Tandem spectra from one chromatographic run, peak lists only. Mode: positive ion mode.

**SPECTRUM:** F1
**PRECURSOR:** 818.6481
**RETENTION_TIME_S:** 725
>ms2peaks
818.6537 100, 706.5333 30, 591.4921 18, 816.5734 11, 708.5313 11
418.2740 8, 309.1488 8, 530.3695 8, 707.5532 8, 255.1586 7

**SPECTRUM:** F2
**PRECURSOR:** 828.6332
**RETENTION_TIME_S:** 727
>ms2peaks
828.6374 100, 391.2824 46, 392.2887 23, 548.9121 19, 772.5245 17
741.4316 17, 525.4695 16, 179.1036 16, 237.0844 16, 521.9538 16

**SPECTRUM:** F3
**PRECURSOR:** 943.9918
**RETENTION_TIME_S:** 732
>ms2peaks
682.6330 100, 943.9883 43, 664.6281 32, 282.2859 28, 280.2611 26
683.6287 24, 326.2755 20, 717.0343 16, 465.3099 15, 652.5945 13

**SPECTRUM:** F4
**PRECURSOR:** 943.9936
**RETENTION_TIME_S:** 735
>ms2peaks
943.9883 100, 682.6362 44, 754.6920 18, 806.1517 14, 664.6199 13
236.8503 13, 679.0797 13, 744.5226 13, 721.1399 12, 923.0579 11

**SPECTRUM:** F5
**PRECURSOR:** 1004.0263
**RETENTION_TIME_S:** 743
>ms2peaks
943.9990 100, 670.6450 15, 946.0035 15, 834.4264 13, 945.0107 12
807.2014 12, 847.6288 11, 791.6644 11, 763.6149 11, 415.1345 10

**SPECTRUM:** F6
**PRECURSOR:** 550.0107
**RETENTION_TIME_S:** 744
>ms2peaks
436.2177 100, 441.8055 100, 468.2383 75, 491.7683 75, 395.2246 67
339.9440 65, 425.8542 63, 386.2401 62, 451.4680 60, 487.7281 57

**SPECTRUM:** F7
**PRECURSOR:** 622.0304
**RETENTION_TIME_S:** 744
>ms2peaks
622.0262 100, 540.0031 31, 396.7473 18, 393.9709 15, 470.1885 14
532.2722 14, 521.6874 13, 573.1849 13, 489.5471 12, 421.6958 11

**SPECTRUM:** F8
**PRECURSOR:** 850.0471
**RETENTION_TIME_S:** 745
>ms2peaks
808.0056 100, 808.9945 19, 359.0388 11, 609.8412 10, 665.5974 10
479.7712 10, 689.3740 9, 663.6866 8, 702.1007 8, 789.1479 8

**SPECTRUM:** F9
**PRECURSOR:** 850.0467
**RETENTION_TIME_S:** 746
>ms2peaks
808.0035 100, 809.0137 31, 634.5812 15, 574.9628 13, 605.7839 13
175.0011 12, 638.4507 12, 662.5969 11, 302.1527 10, 547.6755 10

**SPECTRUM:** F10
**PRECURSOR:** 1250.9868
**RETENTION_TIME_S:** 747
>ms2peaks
1250.9883 100, 940.8307 20, 696.8174 17, 1038.8816 14, 283.0644 13
639.2809 12, 330.1836 12, 918.4555 11, 680.4543 10, 940.6525 10

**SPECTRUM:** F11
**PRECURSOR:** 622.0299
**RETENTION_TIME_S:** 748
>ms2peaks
622.0330 100, 358.8597 13, 526.9598 12, 310.9322 10, 337.8634 10
565.9307 10, 580.8613 10, 457.3558 9, 401.8726 9, 422.0201 9

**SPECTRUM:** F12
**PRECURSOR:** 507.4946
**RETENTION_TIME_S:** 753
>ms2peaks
453.9460 100, 454.9301 91, 406.8152 76, 331.2196 75, 377.4658 74
293.9550 71, 367.3467 66, 267.7775 63, 270.9385 63, 344.8541 63

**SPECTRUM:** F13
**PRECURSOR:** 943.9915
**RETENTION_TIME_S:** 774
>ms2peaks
943.9863 100, 613.7096 12, 697.1696 10, 928.2816 9, 702.3881 9
571.8113 9, 417.0969 8, 659.6924 8, 680.6090 8, 638.8134 7

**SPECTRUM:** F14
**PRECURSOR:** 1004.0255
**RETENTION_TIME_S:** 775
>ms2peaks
943.9794 100, 944.9913 51, 423.9085 24, 861.8397 19, 989.8174 18
410.8679 17, 369.8444 15, 644.8696 14, 440.8849 14, 175.0362 13

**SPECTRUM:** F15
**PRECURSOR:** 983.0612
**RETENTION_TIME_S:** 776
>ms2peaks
922.0066 100, 923.0154 27, 792.6591 14, 922.0998 14, 685.7419 13
707.7390 10, 747.9800 10, 796.8210 10, 980.0287 10, 716.6151 9

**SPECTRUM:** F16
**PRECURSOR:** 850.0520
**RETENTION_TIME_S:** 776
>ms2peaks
808.0015 100, 808.9948 18, 364.0656 16, 809.9557 16, 586.8178 13
603.8192 12, 605.9387 12, 504.0052 11, 613.4210 11, 494.4297 11

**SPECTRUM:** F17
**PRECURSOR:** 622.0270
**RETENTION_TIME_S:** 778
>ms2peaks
622.0256 100, 280.9755 19, 413.7308 14, 454.9635 12, 302.8607 11
470.8707 10, 524.9884 10, 477.9907 9, 472.8694 9, 370.9412 9

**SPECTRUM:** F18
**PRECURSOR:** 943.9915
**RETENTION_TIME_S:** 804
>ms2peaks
943.9819 100, 722.9819 11, 609.7439 10, 753.6870 9, 511.0045 8
548.0717 8, 460.4963 8, 736.4681 8, 413.2641 7, 698.8005 7

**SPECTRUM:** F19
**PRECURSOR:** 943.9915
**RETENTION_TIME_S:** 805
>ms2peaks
943.9911 100, 488.8179 11, 440.9855 11, 739.9362 10, 666.8455 10
732.7014 10, 612.8747 9, 681.6310 9, 657.6576 8, 560.7880 8

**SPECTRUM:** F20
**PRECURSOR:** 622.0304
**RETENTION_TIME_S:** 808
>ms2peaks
622.0292 100, 539.9948 17, 558.0184 12, 541.0096 11, 433.8936 10
413.9734 9, 500.9934 7, 460.1669 7, 467.1357 7, 461.9500 6

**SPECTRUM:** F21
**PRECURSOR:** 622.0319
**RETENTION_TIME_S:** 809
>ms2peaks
622.0295 100, 540.0123 11, 488.8198 7, 413.0338 6, 455.9767 6
478.2010 6, 383.9179 6, 321.1995 6, 444.8901 6, 448.9908 6

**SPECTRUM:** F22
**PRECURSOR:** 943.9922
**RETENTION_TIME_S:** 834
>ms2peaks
943.9927 100, 510.9513 11, 174.0377 10, 572.2318 8, 414.2747 8
642.3130 7, 620.8140 7, 807.8536 7, 690.6637 7, 715.8198 7

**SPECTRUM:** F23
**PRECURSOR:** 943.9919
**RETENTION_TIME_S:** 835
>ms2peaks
943.9876 100, 740.9270 13, 586.2615 10, 548.7023 9, 530.0563 9
628.1369 8, 421.8574 8, 451.4885 7, 745.8246 7, 846.7894 6

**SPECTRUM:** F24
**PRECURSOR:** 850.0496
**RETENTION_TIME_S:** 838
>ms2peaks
807.9988 100, 684.4238 13, 808.1014 11, 293.1302 10, 632.7673 10
605.3027 10, 747.0247 10, 808.9998 10, 499.8241 9, 672.9109 9

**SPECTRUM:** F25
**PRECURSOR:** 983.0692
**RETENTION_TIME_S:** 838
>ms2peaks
922.0061 100, 456.8683 23, 358.9405 22, 694.8045 20, 677.7202 18
433.9286 16, 251.1337 16, 661.9092 16, 714.6379 16, 624.6918 15

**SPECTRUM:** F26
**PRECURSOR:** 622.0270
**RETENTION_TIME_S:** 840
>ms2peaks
622.0289 100, 540.0103 24, 481.9052 11, 408.8669 10, 401.9193 10
409.9030 9, 269.0257 8, 541.0038 8, 360.0376 8, 390.9656 7

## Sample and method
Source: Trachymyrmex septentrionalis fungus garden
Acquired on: maXis
Run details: material: fungus garden; method: C18 reversed phase, ESI, maXis Q-TOF; extract: dichloromethane/methanol
Dataset: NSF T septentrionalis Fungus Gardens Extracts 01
